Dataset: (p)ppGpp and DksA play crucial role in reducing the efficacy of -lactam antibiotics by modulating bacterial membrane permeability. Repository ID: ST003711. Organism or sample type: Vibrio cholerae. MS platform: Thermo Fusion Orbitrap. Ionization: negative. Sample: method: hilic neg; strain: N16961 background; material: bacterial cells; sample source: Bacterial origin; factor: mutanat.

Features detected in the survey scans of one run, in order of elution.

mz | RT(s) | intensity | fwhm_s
285.783 | 175 | 7.1e3 | 27
225.098 | 175 | 6.9e3 | 16
290.840 | 175 | 5.4e3 | 16
88.040 | 177 | 4.9e4 | 7
229.156 | 177 | 3.6e4 | 7
199.038 | 177 | 3.6e4 | 11
99.009 | 177 | 3.6e4 | 7
209.067 | 177 | 3.6e4 | 20
387.225 | 177 | 3.5e4 | 7
87.045 | 177 | 1.8e4 | 66
144.030 | 177 | 1.7e4 | 11
338.149 | 177 | 1.0e4 | 7
103.040 | 179 | 5.2e4 | 7
272.162 | 179 | 5.0e4 | 9
332.183 | 179 | 4.5e4 | 7
197.009 | 179 | 4.1e4 | 9
74.025 | 179 | 3.2e4 | 11
324.133 | 179 | 2.6e4 | 7
362.084 | 179 | 2.4e4 | 7
188.093 | 179 | 2.1e4 | 7
649.713 | 179 | 2.0e4 | 7
161.045 | 179 | 1.6e4 | 12
85.029 | 179 | 1.4e4 | 18
455.234 | 179 | 9.8e3 | 7
158.912 | 179 | 8.2e3 | 43
379.175 | 179 | 7.8e3 | 7
165.023 | 180 | 5.4e4 | 9
359.194 | 180 | 4.7e4 | 7
329.183 | 180 | 4.6e4 | 7
298.177 | 180 | 4.5e4 | 9
355.088 | 180 | 4.2e4 | 11
262.039 | 180 | 4.2e4 | 7
113.024 | 180 | 3.5e4 | 41
315.168 | 180 | 3.0e4 | 9
345.178 | 180 | 2.8e4 | 7
328.188 | 180 | 2.7e4 | 7
171.066 | 180 | 2.6e4 | 11
292.130 | 180 | 2.3e4 | 7
458.262 | 180 | 2.3e4 | 9
232.083 | 180 | 2.3e4 | 11
373.209 | 180 | 2.1e4 | 7
430.231 | 180 | 1.9e4 | 7
414.236 | 180 | 1.8e4 | 7
421.110 | 180 | 1.7e4 | 11
189.040 | 180 | 1.7e4 | 11
312.193 | 180 | 1.7e4 | 7
173.045 | 180 | 1.5e4 | 9
147.030 | 180 | 1.5e4 | 9
324.906 | 180 | 1.4e4 | 14
156.067 | 180 | 1.4e4 | 12
275.018 | 180 | 1.3e4 | 11
471.283 | 180 | 1.0e4 | 11
157.014 | 180 | 9.5e3 | 7
395.170 | 180 | 9.2e3 | 7
199.098 | 180 | 9.1e3 | 9
126.020 | 180 | 8.3e3 | 12
423.262 | 180 | 8.1e3 | 7
143.035 | 180 | 7.5e3 | 7
125.035 | 180 | 6.8e3 | 152
108.021 | 180 | 6.4e3 | 51
160.911 | 180 | 5.8e3 | 46
227.140 | 182 | 5.3e4 | 12
392.183 | 182 | 4.5e4 | 9
358.998 | 182 | 4.4e4 | 7
304.152 | 182 | 4.3e4 | 9
359.125 | 182 | 3.9e4 | 7
400.220 | 182 | 3.0e4 | 7
203.104 | 182 | 2.6e4 | 5
252.970 | 182 | 2.5e4 | 14
319.045 | 182 | 2.4e4 | 7
159.030 | 182 | 2.3e4 | 11
457.267 | 182 | 2.3e4 | 7
341.027 | 182 | 2.2e4 | 7
430.934 | 182 | 2.1e4 | 7
381.046 | 182 | 2.1e4 | 7
294.123 | 182 | 2.0e4 | 9
103.004 | 182 | 1.9e4 | 41
310.118 | 182 | 1.5e4 | 9
393.044 | 182 | 1.5e4 | 11
163.061 | 182 | 1.3e4 | 11
326.903 | 182 | 1.1e4 | 12
199.969 | 182 | 9.2e3 | 7
584.193 | 182 | 9.0e3 | 11
111.009 | 182 | 5.7e3 | 25
169.877 | 182 | 5.0e3 | 51
167.877 | 182 | 4.9e3 | 67
323.089 | 184 | 4.4e4 | 7
205.065 | 184 | 3.6e4 | 7
301.152 | 184 | 3.3e4 | 9
205.160 | 184 | 2.9e4 | 43
332.162 | 184 | 2.4e4 | 11
185.046 | 184 | 1.9e4 | 7
207.051 | 184 | 1.7e4 | 14
467.244 | 184 | 1.6e4 | 23
375.131 | 184 | 1.6e4 | 21
332.079 | 184 | 1.4e4 | 7
398.838 | 184 | 1.1e4 | 14
400.836 | 184 | 1.1e4 | 16
326.188 | 184 | 1.0e4 | 46
136.893 | 184 | 9.3e3 | 23
141.056 | 184 | 8.2e3 | 30
95.025 | 184 | 7.3e3 | 137
402.833 | 184 | 6.6e3 | 11
390.295 | 184 | 6.3e3 | 18
281.249 | 186 | 4.8e4 | 224
135.921 | 186 | 4.5e4 | 12
358.199 | 186 | 4.4e4 | 9
247.170 | 186 | 4.3e4 | 170
199.170 | 186 | 3.6e4 | 204
282.919 | 186 | 2.9e4 | 7
98.967 | 186 | 2.8e4 | 16
277.992 | 186 | 2.2e4 | 14
336.692 | 186 | 2.2e4 | 11
490.162 | 186 | 2.1e4 | 11
191.108 | 186 | 1.9e4 | 128
234.999 | 186 | 1.8e4 | 16
372.214 | 186 | 1.4e4 | 12
404.632 | 186 | 1.4e4 | 7
109.041 | 186 | 1.3e4 | 181
278.115 | 186 | 1.3e4 | 12
312.172 | 186 | 1.2e4 | 34
244.788 | 186 | 1.2e4 | 7
244.982 | 186 | 1.1e4 | 85
126.017 | 186 | 1.0e4 | 43
91.030 | 186 | 9.6e3 | 78
435.152 | 186 | 8.9e3 | 18
486.554 | 186 | 8.8e3 | 7
474.768 | 186 | 8.6e3 | 12
99.045 | 186 | 8.3e3 | 28
380.889 | 186 | 7.9e3 | 62
178.952 | 186 | 7.7e3 | 7
375.248 | 186 | 7.0e3 | 192
293.176 | 188 | 5.6e4 | 170
334.694 | 188 | 5.4e4 | 11
155.002 | 188 | 5.3e4 | 160
256.767 | 188 | 4.9e4 | 11
330.700 | 188 | 4.5e4 | 11
184.831 | 188 | 4.3e4 | 11
94.925 | 188 | 4.0e4 | 12
260.762 | 188 | 3.9e4 | 11
411.108 | 188 | 3.6e4 | 11
406.630 | 188 | 3.1e4 | 11
408.627 | 188 | 2.9e4 | 11
556.299 | 188 | 2.8e4 | 9
119.947 | 188 | 2.8e4 | 11
141.924 | 188 | 2.7e4 | 147
293.066 | 188 | 2.7e4 | 16
482.559 | 188 | 2.4e4 | 11
480.562 | 188 | 2.4e4 | 9
484.557 | 188 | 2.0e4 | 9
314.726 | 188 | 2.0e4 | 14
556.492 | 188 | 1.9e4 | 9
410.624 | 188 | 1.9e4 | 46
230.115 | 188 | 1.7e4 | 7
146.966 | 188 | 1.6e4 | 9
269.249 | 188 | 1.5e4 | 177
135.971 | 188 | 1.5e4 | 94
540.518 | 188 | 1.4e4 | 7
558.489 | 188 | 1.4e4 | 7
162.940 | 188 | 1.4e4 | 9
262.018 | 188 | 1.4e4 | 14
413.105 | 188 | 1.4e4 | 9
390.655 | 188 | 1.4e4 | 7
392.653 | 188 | 1.3e4 | 11
137.918 | 188 | 1.3e4 | 27
554.495 | 188 | 1.3e4 | 7
630.425 | 188 | 1.2e4 | 7
295.063 | 188 | 1.2e4 | 9
468.582 | 188 | 1.2e4 | 12
329.153 | 188 | 1.1e4 | 23
121.944 | 188 | 1.1e4 | 11
83.050 | 188 | 1.0e4 | 7
320.717 | 188 | 1.0e4 | 9
314.731 | 188 | 1.0e4 | 7
359.716 | 188 | 9.9e3 | 7
255.089 | 188 | 9.7e3 | 16
285.783 | 188 | 9.6e3 | 7
168.858 | 188 | 9.6e3 | 7
394.650 | 188 | 9.6e3 | 7
225.186 | 188 | 9.5e3 | 115
257.089 | 188 | 9.5e3 | 16
96.922 | 188 | 9.2e3 | 7
361.713 | 188 | 8.0e3 | 7
538.520 | 188 | 8.0e3 | 7
357.719 | 188 | 7.8e3 | 9
706.355 | 188 | 7.7e3 | 7
478.565 | 188 | 7.3e3 | 7
406.949 | 188 | 7.1e3 | 147
154.037 | 188 | 6.9e3 | 14
159.066 | 188 | 6.4e3 | 55
110.025 | 188 | 6.1e3 | 94
708.352 | 188 | 6.1e3 | 7
233.155 | 189 | 4.8e4 | 209
242.985 | 189 | 3.7e4 | 32
241.217 | 189 | 3.1e4 | 179
389.291 | 189 | 1.8e4 | 206
166.051 | 189 | 1.5e4 | 176
99.926 | 189 | 1.3e4 | 69
466.585 | 189 | 1.3e4 | 7
690.380 | 189 | 1.2e4 | 7
464.587 | 189 | 1.2e4 | 7
507.221 | 189 | 1.1e4 | 12
166.860 | 189 | 9.5e3 | 7
346.928 | 189 | 8.5e3 | 60
212.075 | 189 | 7.8e3 | 30
127.076 | 189 | 7.5e3 | 59
93.034 | 189 | 7.4e3 | 168
298.157 | 189 | 7.2e3 | 16
254.968 | 189 | 6.1e3 | 28
102.064 | 189 | 6.0e3 | 7
207.139 | 189 | 5.4e3 | 16
296.100 | 189 | 5.3e3 | 7
215.033 | 189 | 5.0e3 | 9
171.139 | 191 | 2.7e4 | 211
474.895 | 191 | 1.7e4 | 37
562.804 | 191 | 1.5e4 | 25
135.045 | 191 | 1.4e4 | 122
640.731 | 191 | 1.4e4 | 7
526.845 | 191 | 1.3e4 | 9
279.233 | 191 | 1.3e4 | 149
397.080 | 191 | 1.1e4 | 37
674.711 | 191 | 1.1e4 | 9
600.778 | 191 | 1.0e4 | 18
676.708 | 191 | 9.8e3 | 11
714.663 | 191 | 9.1e3 | 9
678.705 | 191 | 8.2e3 | 12
382.886 | 191 | 7.6e3 | 82
622.760 | 191 | 7.4e3 | 19
141.092 | 191 | 7.3e3 | 170
602.775 | 191 | 6.9e3 | 11
348.925 | 191 | 6.4e3 | 66
246.044 | 191 | 5.7e3 | 14
243.006 | 191 | 5.6e3 | 23
490.869 | 193 | 4.8e4 | 37
488.871 | 193 | 3.9e4 | 37
452.913 | 193 | 3.8e4 | 39
450.915 | 193 | 3.5e4 | 39
564.801 | 193 | 2.1e4 | 25
454.910 | 193 | 1.7e4 | 37
548.827 | 193 | 1.1e4 | 27
638.734 | 193 | 9.5e3 | 25
660.733 | 193 | 7.6e3 | 11
293.003 | 193 | 7.2e3 | 94
712.666 | 193 | 6.2e3 | 21
417.322 | 193 | 5.3e3 | 87
398.965 | 195 | 2.6e4 | 35
566.798 | 195 | 1.3e4 | 39
472.897 | 195 | 1.3e4 | 37
415.942 | 195 | 1.1e4 | 35
185.155 | 195 | 9.0e3 | 57
265.920 | 195 | 8.6e3 | 25
417.940 | 195 | 7.4e3 | 34
550.824 | 195 | 6.5e3 | 18
158.127 | 195 | 6.0e3 | 165
445.121 | 196 | 2.5e4 | 35
758.949 | 196 | 2.1e4 | 30
756.952 | 196 | 1.8e4 | 32
400.962 | 196 | 1.7e4 | 35
868.860 | 196 | 1.1e4 | 30
498.900 | 196 | 1.0e4 | 32
706.999 | 196 | 1.0e4 | 30
377.986 | 196 | 9.8e3 | 34
434.941 | 196 | 8.7e3 | 27
158.847 | 196 | 8.6e3 | 46
306.045 | 196 | 7.8e3 | 28
423.009 | 196 | 7.5e3 | 34
508.929 | 196 | 7.3e3 | 30
447.054 | 196 | 5.5e3 | 28
710.039 | 196 | 5.1e3 | 25
685.017 | 198 | 4.4e4 | 30
424.968 | 198 | 3.2e4 | 34
720.976 | 198 | 2.8e4 | 30
267.020 | 198 | 2.5e4 | 9
593.113 | 198 | 1.6e4 | 30
267.125 | 198 | 1.4e4 | 12
684.024 | 198 | 1.3e4 | 28
705.002 | 198 | 1.2e4 | 28
669.043 | 198 | 1.2e4 | 28
722.991 | 198 | 1.1e4 | 28
512.916 | 198 | 9.4e3 | 34
832.883 | 198 | 7.1e3 | 28
201.802 | 198 | 6.9e3 | 27
342.003 | 198 | 5.3e3 | 27
588.846 | 198 | 5.1e3 | 28
254.080 | 200 | 5.4e4 | 9
256.078 | 200 | 1.6e4 | 7
418.933 | 200 | 1.6e4 | 35
646.067 | 200 | 1.4e4 | 28
281.099 | 200 | 1.1e4 | 7
796.905 | 200 | 1.1e4 | 30
612.088 | 200 | 7.8e3 | 23
794.927 | 200 | 7.6e3 | 30
798.903 | 200 | 7.4e3 | 27
650.044 | 200 | 7.2e3 | 25
267.120 | 200 | 7.2e3 | 30
136.997 | 200 | 6.9e3 | 128
506.970 | 200 | 6.7e3 | 25
216.088 | 200 | 4.9e3 | 11
160.061 | 202 | 4.7e4 | 9
718.996 | 202 | 2.4e4 | 32
265.916 | 202 | 1.6e4 | 12
657.072 | 202 | 1.5e4 | 30
537.160 | 202 | 1.1e4 | 27
380.977 | 202 | 1.1e4 | 35
575.108 | 202 | 1.0e4 | 14
361.009 | 202 | 8.4e3 | 34
477.934 | 202 | 7.2e3 | 23
108.021 | 202 | 5.9e3 | 27
780.932 | 202 | 5.2e3 | 25
357.215 | 204 | 3.8e4 | 9
449.012 | 204 | 3.2e4 | 34
667.046 | 204 | 1.4e4 | 28
522.945 | 204 | 1.2e4 | 32
268.236 | 204 | 9.9e3 | 25
345.001 | 204 | 9.7e3 | 34
532.973 | 204 | 9.7e3 | 27
760.947 | 204 | 9.6e3 | 28
393.191 | 204 | 9.3e3 | 9
433.038 | 204 | 9.2e3 | 28
870.857 | 204 | 8.4e3 | 30
598.150 | 204 | 7.9e3 | 28
742.975 | 204 | 7.7e3 | 30
866.862 | 204 | 7.3e3 | 27
740.978 | 204 | 6.9e3 | 27
759.953 | 204 | 6.4e3 | 23
379.983 | 204 | 5.8e3 | 34
722.973 | 205 | 2.7e4 | 30
438.983 | 205 | 2.3e4 | 35
426.965 | 205 | 1.5e4 | 34
574.131 | 205 | 1.3e4 | 27
687.014 | 205 | 1.2e4 | 28
649.058 | 205 | 7.9e3 | 28
160.844 | 205 | 6.7e3 | 48
745.020 | 205 | 5.8e3 | 23
85.004 | 205 | 5.0e3 | 21
325.032 | 207 | 5.2e4 | 34
342.009 | 207 | 3.5e4 | 34
269.074 | 207 | 1.5e4 | 30
267.115 | 207 | 1.3e4 | 28
500.898 | 207 | 8.9e3 | 32
989.076 | 207 | 5.7e3 | 25
747.018 | 207 | 4.9e3 | 21
755.049 | 207 | 4.9e3 | 21
152.996 | 209 | 2.5e4 | 9
352.038 | 209 | 2.4e4 | 30
267.128 | 209 | 1.7e4 | 28
434.996 | 209 | 1.5e4 | 32
185.057 | 209 | 1.1e4 | 14
731.004 | 209 | 8.1e3 | 25
441.958 | 209 | 7.3e3 | 34
307.052 | 209 | 6.5e3 | 23
483.148 | 209 | 6.4e3 | 9
282.085 | 209 | 5.7e3 | 19
136.892 | 211 | 4.1e4 | 14
841.191 | 211 | 1.2e4 | 27
352.090 | 211 | 7.4e3 | 23
794.908 | 211 | 6.7e3 | 27
595.110 | 211 | 6.4e3 | 23
683.020 | 212 | 5.3e4 | 30
645.064 | 212 | 5.1e4 | 30
647.061 | 212 | 3.6e4 | 30
304.048 | 212 | 2.1e4 | 32
463.028 | 212 | 1.8e4 | 32
353.033 | 212 | 1.4e4 | 32
347.000 | 212 | 9.7e3 | 34
267.026 | 212 | 8.6e3 | 19
839.212 | 212 | 8.3e3 | 25
952.104 | 212 | 7.4e3 | 21
326.036 | 212 | 7.4e3 | 30
514.913 | 212 | 7.3e3 | 32
340.072 | 212 | 7.0e3 | 11
92.025 | 212 | 5.9e3 | 83
451.010 | 212 | 5.5e3 | 23
636.106 | 212 | 4.9e3 | 16
647.043 | 214 | 5.6e4 | 28
349.077 | 214 | 4.2e4 | 32
877.168 | 214 | 3.2e4 | 25
631.069 | 214 | 2.2e4 | 28
327.029 | 214 | 1.7e4 | 34
803.235 | 214 | 1.7e4 | 25
671.088 | 214 | 1.3e4 | 27
915.123 | 214 | 1.0e4 | 23
721.978 | 214 | 9.1e3 | 28
348.998 | 214 | 9.0e3 | 35
724.971 | 214 | 8.9e3 | 28
879.146 | 214 | 8.1e3 | 23
266.817 | 214 | 4.9e3 | 25
173.082 | 216 | 4.0e4 | 12
335.061 | 216 | 3.5e4 | 32
557.136 | 216 | 2.1e4 | 28
265.916 | 216 | 1.9e4 | 9
368.025 | 216 | 1.9e4 | 35
331.073 | 216 | 1.8e4 | 34
268.239 | 216 | 1.8e4 | 11
344.007 | 216 | 1.6e4 | 32
267.233 | 216 | 5.0e3 | 39
378.980 | 218 | 4.6e4 | 37
951.101 | 218 | 1.3e4 | 27
456.079 | 218 | 1.2e4 | 12
418.123 | 218 | 1.1e4 | 7
